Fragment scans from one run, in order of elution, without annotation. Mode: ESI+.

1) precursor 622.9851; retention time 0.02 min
- DOMINANT (> 30 %): 477.9897,540.0058,558.0154
- INTERMEDIATE (5–30 %): 289.9435,331.9527,351.9618,393.9703,413.9759,415.9724,455.9883,457.9784,475.9925,541.0078
- MINOR (≤ 5 %): 269.9353

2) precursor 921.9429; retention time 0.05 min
- DOMINANT (> 30 %): 172.9797,622.0305,645.0148,713.9541,770.5121,790.0001,791.0034

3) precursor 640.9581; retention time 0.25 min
- DOMINANT (> 30 %): 417.4348,525.3557,559.6608,602.0197,603.0256,623.0417

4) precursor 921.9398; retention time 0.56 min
- DOMINANT (> 30 %): 249.0064,622.0184
- INTERMEDIATE (5–30 %): 318.8712,592.8071,790.0069,790.9986,823.5257,874.4630

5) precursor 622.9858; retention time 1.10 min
- DOMINANT (> 30 %): 477.9885,540.0060,558.0156
- INTERMEDIATE (5–30 %): 289.9413,331.9526,351.9603,393.9709,413.9768,415.9720,455.9875,475.9944,478.9851,541.0091,559.0208

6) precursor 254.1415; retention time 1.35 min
- DOMINANT (> 30 %): 167.1184,195.1129
- INTERMEDIATE (5–30 %): 98.0548,125.0721,169.1314,194.1280,195.0814,196.1158,197.1281,237.1313
- MINOR (≤ 5 %): 112.0910,166.9445,168.1232,192.1058

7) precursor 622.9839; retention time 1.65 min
- DOMINANT (> 30 %): 477.9877,540.0060,558.0182
- INTERMEDIATE (5–30 %): 287.9474,289.9435,331.9530,351.9587,393.9699,413.9760,415.9730,455.9871,457.9829,475.9930,541.0063

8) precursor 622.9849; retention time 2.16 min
- DOMINANT (> 30 %): 477.9886,540.0054,558.0172
- INTERMEDIATE (5–30 %): 289.9429,331.9521,351.9594,353.9564,393.9680,413.9739,415.9720,455.9873,457.9837,475.9922,541.0096

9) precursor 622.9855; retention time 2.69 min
- DOMINANT (> 30 %): 477.9886,540.0059,558.0161
- INTERMEDIATE (5–30 %): 269.9356,289.9416,331.9531,351.9615,393.9703,413.9761,415.9712,455.9867,457.9820,475.9931,541.0071

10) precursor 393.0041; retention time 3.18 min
- DOMINANT (> 30 %): 193.0011
- INTERMEDIATE (5–30 %): 128.9880,156.9804,165.0082,174.9905,211.0133,275.0078,293.0184
- MINOR (≤ 5 %): 149.0232,183.0249,215.9950,216.9776,295.0155,322.9231

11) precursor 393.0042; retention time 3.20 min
- DOMINANT (> 30 %): 156.9804,174.9899,193.0009,211.0121
- INTERMEDIATE (5–30 %): 110.9722,275.0062,276.0083,293.0187,294.0156
- MINOR (≤ 5 %): 128.9843,146.9939,165.0084,195.0051,245.0017

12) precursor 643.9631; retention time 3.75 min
- DOMINANT (> 30 %): 189.0396,364.9446,368.7598,440.9196,452.8277,463.8014,510.7377,601.9919

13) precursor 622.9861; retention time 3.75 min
- DOMINANT (> 30 %): 477.9907,540.0065,558.0178
- INTERMEDIATE (5–30 %): 331.9547,351.9622,373.9659,393.9710,413.9780,415.9731,455.9873,457.9829,475.9948,478.9908,541.0087

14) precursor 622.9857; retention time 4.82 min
- DOMINANT (> 30 %): 477.9886,540.0043,558.0159
- INTERMEDIATE (5–30 %): 289.9423,331.9526,351.9573,353.9524,393.9709,413.9765,415.9713,455.9875,457.9843,475.9926,541.0082

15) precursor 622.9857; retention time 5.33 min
- DOMINANT (> 30 %): 477.9877,540.0056,558.0170
- INTERMEDIATE (5–30 %): 269.9342,289.9416,331.9526,351.9597,393.9687,395.9676,413.9754,415.9716,455.9874,475.9932,541.0089

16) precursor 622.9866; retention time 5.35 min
- DOMINANT (> 30 %): 477.9892,540.0059,558.0161
- INTERMEDIATE (5–30 %): 289.9440,290.9262,331.9509,351.9615,393.9686,413.9769,415.9709,455.9858,475.9910,541.0107,559.0211

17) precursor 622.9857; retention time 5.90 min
- DOMINANT (> 30 %): 477.9893,540.0060,558.0164
- INTERMEDIATE (5–30 %): 331.9511,351.9576,353.9559,393.9692,395.9642,413.9772,415.9728,455.9873,457.9846,475.9935,541.0065

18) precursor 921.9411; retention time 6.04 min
- DOMINANT (> 30 %): 223.1008,433.9585,448.0217,784.6797,799.1286

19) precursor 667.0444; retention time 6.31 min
- DOMINANT (> 30 %): 622.0269
- INTERMEDIATE (5–30 %): 540.0059,623.0316
- MINOR (≤ 5 %): 243.9433,248.9919,425.1238,457.9863,477.9810,478.0153,558.0230,622.1374,624.0341,627.6624

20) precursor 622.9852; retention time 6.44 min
- DOMINANT (> 30 %): 477.9883,540.0059,558.0160
- INTERMEDIATE (5–30 %): 289.9428,331.9529,351.9579,393.9681,413.9748,415.9726,455.9859,457.9820,475.9930,541.0081
- MINOR (≤ 5 %): 559.0162

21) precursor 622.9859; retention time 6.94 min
- DOMINANT (> 30 %): 477.9888,540.0059,558.0166
- INTERMEDIATE (5–30 %): 331.9537,351.9587,373.9645,393.9692,395.9636,413.9754,415.9721,455.9876,475.9923,541.0092
- MINOR (≤ 5 %): 289.9409

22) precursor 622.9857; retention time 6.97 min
- DOMINANT (> 30 %): 477.9896,540.0055
- INTERMEDIATE (5–30 %): 289.9408,331.9535,351.9605,353.9523,393.9690,413.9763,415.9744,455.9886,457.9847,475.9924,541.0115,558.0172

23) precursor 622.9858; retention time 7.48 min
- DOMINANT (> 30 %): 477.9891,540.0060,558.0169
- INTERMEDIATE (5–30 %): 289.9448,329.9566,331.9536,351.9590,393.9699,413.9767,415.9730,455.9865,457.9834,475.9934,541.0101

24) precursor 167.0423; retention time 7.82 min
- DOMINANT (> 30 %): 115.0052,133.0181,149.0446,151.0239,152.0255
- INTERMEDIATE (5–30 %): 104.9840,120.0800,124.0844,132.9603,135.0157,137.0763,151.0502,156.9981

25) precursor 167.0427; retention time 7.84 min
- DOMINANT (> 30 %): 133.0135,151.0247
- INTERMEDIATE (5–30 %): 115.0059,120.0833,120.9792,134.0141,151.1169,152.0233

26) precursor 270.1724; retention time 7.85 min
- DOMINANT (> 30 %): 183.1478,211.1418
- INTERMEDIATE (5–30 %): 98.0616,141.1009,184.1480,210.1611,212.1516,225.1673,226.1452,238.9635,250.1425,252.9674,253.1617,258.9761

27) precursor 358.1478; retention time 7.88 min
- DOMINANT (> 30 %): 217.0953,243.1101
- INTERMEDIATE (5–30 %): 132.0425,153.1448,181.0970,183.1159,199.0876,210.0916,214.0212,225.0988,227.1135,280.1534,319.0663,330.1835

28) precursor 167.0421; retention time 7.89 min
- DOMINANT (> 30 %): 133.0136,151.0233
- INTERMEDIATE (5–30 %): 103.0552,115.0056,119.0028,124.0750,135.0128,138.9913,149.0572,151.0956,152.0180,153.0030,156.9683,157.0063

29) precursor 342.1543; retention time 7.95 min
- DOMINANT (> 30 %): 201.1024,227.1160
- INTERMEDIATE (5–30 %): 110.0873,122.0588,154.1241,155.0823,171.1028,202.1106,211.1179,228.1246,269.1362,291.9161,298.1653,314.1858

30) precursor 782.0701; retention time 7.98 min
- DOMINANT (> 30 %): 144.0805
- INTERMEDIATE (5–30 %): 145.0835,161.1071,622.0274
- MINOR (≤ 5 %): 623.0290

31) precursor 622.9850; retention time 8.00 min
- DOMINANT (> 30 %): 477.9878,540.0066,558.0178
- INTERMEDIATE (5–30 %): 289.9426,290.9273,331.9539,351.9595,393.9719,413.9761,415.9726,455.9867,457.9840,475.9934,541.0073

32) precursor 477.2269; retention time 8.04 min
- DOMINANT (> 30 %): 294.1681,432.2039,433.2100
- INTERMEDIATE (5–30 %): 145.0993,191.1072,219.1057,237.1129,276.1581,295.1677,312.1829,414.1943,430.1870,431.2126,434.2089

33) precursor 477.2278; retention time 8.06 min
- DOMINANT (> 30 %): 432.2059
- INTERMEDIATE (5–30 %): 112.0742,153.1160,191.1064,191.1231,277.2073,294.1713,295.1754,296.1701,310.9605,312.1846,431.2601,433.2054,475.2421

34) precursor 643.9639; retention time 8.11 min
- DOMINANT (> 30 %): 131.0789,182.0571,214.0860,259.2510,335.8361,352.8791,396.9028,435.0018,472.8936,532.8334,538.0074,602.0322,602.2357,638.0118

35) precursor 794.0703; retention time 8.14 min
- DOMINANT (> 30 %): 144.0806,173.1070,622.0308
- INTERMEDIATE (5–30 %): 145.0838,174.1093,623.0330

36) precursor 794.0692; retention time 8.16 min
- DOMINANT (> 30 %): 144.0807,173.1061
- INTERMEDIATE (5–30 %): 145.0836,174.1087,622.0291
- MINOR (≤ 5 %): 144.0506,173.0766,623.0327,677.4495

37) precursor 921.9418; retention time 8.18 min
- DOMINANT (> 30 %): 176.0313,558.9046,577.0018,586.9031,596.8289,622.0401,623.0334,633.2512,644.0129,653.5425,713.9756,789.9991,853.4566,905.0734

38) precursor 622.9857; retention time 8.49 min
- DOMINANT (> 30 %): 477.9896,540.0059,558.0157
- INTERMEDIATE (5–30 %): 289.9433,291.9379,331.9517,351.9588,393.9702,413.9756,415.9720,455.9879,457.9851,475.9894,541.0114

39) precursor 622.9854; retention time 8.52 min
- DOMINANT (> 30 %): 477.9891,540.0052,558.0148
- INTERMEDIATE (5–30 %): 289.9435,331.9537,333.9478,351.9590,393.9700,413.9751,415.9714,455.9875,457.9859,475.9931,541.0081

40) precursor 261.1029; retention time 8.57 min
- DOMINANT (> 30 %): 114.0557,120.0803,170.0670
- INTERMEDIATE (5–30 %): 95.0882,103.0556,121.0847,233.1228
- MINOR (≤ 5 %): 129.0688,131.0549,155.0964,171.0703,175.0835,216.1107,217.1034

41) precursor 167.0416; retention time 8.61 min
- DOMINANT (> 30 %): 133.0141,151.0248
- INTERMEDIATE (5–30 %): 130.0717,139.1434,150.9575,152.0222,153.0225

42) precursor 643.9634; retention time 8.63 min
- DOMINANT (> 30 %): 197.0992,244.1310,281.0621,289.1277,293.0089,299.0373,300.1938,321.9050,365.0520,371.9600,382.0180,582.0091,602.0211,603.0205

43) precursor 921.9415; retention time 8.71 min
- DOMINANT (> 30 %): 175.0338,217.0857,280.1261,323.1439,361.9655,477.1613,622.0385,623.0490,645.9828,692.2807,748.9537,807.5394,820.6676,834.0704

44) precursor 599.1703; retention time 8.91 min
- DOMINANT (> 30 %): 301.0716,321.1297
- INTERMEDIATE (5–30 %): 204.0375,259.0247,279.0882,302.0789,319.2324,321.0934,321.2512,322.1333,323.0550,323.1392,323.1835,376.9960

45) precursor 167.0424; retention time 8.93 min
- DOMINANT (> 30 %): 133.0147,151.0224
- INTERMEDIATE (5–30 %): 106.9180,107.0790,134.0016,135.0077,149.0416,151.0594,151.1016,152.0215
- MINOR (≤ 5 %): 153.0159,155.0143,156.9953

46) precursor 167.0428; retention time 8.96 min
- DOMINANT (> 30 %): 133.0128,151.0221
- INTERMEDIATE (5–30 %): 105.9856,115.0020,130.0641,134.0156,135.0147,140.1230,149.0430,150.0461,152.0269,153.0273,156.9982
- MINOR (≤ 5 %): 102.9983

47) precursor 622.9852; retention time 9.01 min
- DOMINANT (> 30 %): 477.9889,540.0063,558.0158
- INTERMEDIATE (5–30 %): 289.9413,331.9524,351.9592,373.9635,393.9706,413.9763,415.9710,455.9881,457.9818,475.9937,541.0099

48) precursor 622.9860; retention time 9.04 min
- DOMINANT (> 30 %): 477.9882,540.0059,558.0169
- INTERMEDIATE (5–30 %): 269.9369,289.9410,331.9512,351.9564,373.9639,393.9691,413.9786,415.9724,455.9854,475.9922,541.0092

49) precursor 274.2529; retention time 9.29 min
- DOMINANT (> 30 %): 256.2643,257.2650
- INTERMEDIATE (5–30 %): 95.0826,102.0900,106.0870,158.0089,161.0973,175.0304,212.2372,219.9239,228.0644,230.2420
- MINOR (≤ 5 %): 209.1294,213.1538

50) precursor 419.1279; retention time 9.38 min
- DOMINANT (> 30 %): 110.0957,120.0796,121.0969,141.9645,244.1206,252.8514,257.0639,270.9035,282.9825,295.0979,375.9389,384.0981,384.8856,401.1516

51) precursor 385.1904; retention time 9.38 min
- DOMINANT (> 30 %): 125.0988,133.0598,140.1518,167.1452,193.0245,210.9169,223.9961,238.0659,263.1233,306.2256,306.2487,339.8787,366.9764,382.3257

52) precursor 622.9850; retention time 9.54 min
- DOMINANT (> 30 %): 477.9904,540.0038,558.0161
- INTERMEDIATE (5–30 %): 289.9400,331.9539,351.9619,353.9561,393.9689,413.9779,415.9711,455.9879,457.9823,475.9919,541.0118

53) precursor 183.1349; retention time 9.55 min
- DOMINANT (> 30 %): 100.0755
- INTERMEDIATE (5–30 %): 99.1024,101.0802,112.0688,113.9594,115.9675,116.0023,116.9752,124.9702,127.0780,147.9562,153.1030,156.1362,166.0624

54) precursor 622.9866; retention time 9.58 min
- DOMINANT (> 30 %): 477.9888,540.0058,558.0165
- INTERMEDIATE (5–30 %): 311.9458,331.9530,351.9612,353.9546,393.9678,413.9749,415.9711,455.9871,457.9832,475.9915,541.0071

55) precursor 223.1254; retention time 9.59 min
- DOMINANT (> 30 %): 136.1165,150.0901,191.0021,195.0816,207.0348,209.0118
- INTERMEDIATE (5–30 %): 134.8861,153.9762,169.0288,179.1172,185.1237,207.0115,211.0817,221.0638

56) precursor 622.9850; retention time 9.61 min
- DOMINANT (> 30 %): 477.9890,540.0055,558.0170
- INTERMEDIATE (5–30 %): 269.9378,287.9478,289.9431,331.9515,351.9591,393.9708,413.9794,415.9705,455.9887,475.9942,541.0101

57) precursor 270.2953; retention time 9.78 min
- DOMINANT (> 30 %): 158.1893
- INTERMEDIATE (5–30 %): 109.1094,121.1016,131.0869,135.0805,156.1812,159.1877,167.0494,168.0989,175.0753,179.1058,195.1433,226.2579,242.1408

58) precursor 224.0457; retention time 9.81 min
- DOMINANT (> 30 %): 190.9969,209.0085
- INTERMEDIATE (5–30 %): 125.0593,146.0729,163.0463,167.0140,176.9853,183.0432,196.1549,196.9780,207.0343,207.1003,210.0186,211.0095

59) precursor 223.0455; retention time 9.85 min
- DOMINANT (> 30 %): 191.0037,192.0065,207.0315,209.0076
- INTERMEDIATE (5–30 %): 120.0801,121.0833,136.1274,140.0910,153.0052,164.1060,165.1347,169.0340,176.9871,184.9548

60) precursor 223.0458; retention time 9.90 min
- DOMINANT (> 30 %): 163.1121,169.0330,189.1244,191.0039,207.0298,209.0160,214.9886,221.0502
- INTERMEDIATE (5–30 %): 176.9838,211.0029,221.1989

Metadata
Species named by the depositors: Colostethus panamansis
MS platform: maXis
Study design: Bacterial isolates cultured from the skin of Panamanian rocket frogs were extracted and profiled by LC-MS/MS to map metabolites onto a 3D frog model. Isolates come from dorsal and ventral body regions of four frogs. Controls include an R2A medium blank and pure compounds.
Sample: extract: ethyl acetate; setting: dorsal skin; medium: R2A broth
Dataset: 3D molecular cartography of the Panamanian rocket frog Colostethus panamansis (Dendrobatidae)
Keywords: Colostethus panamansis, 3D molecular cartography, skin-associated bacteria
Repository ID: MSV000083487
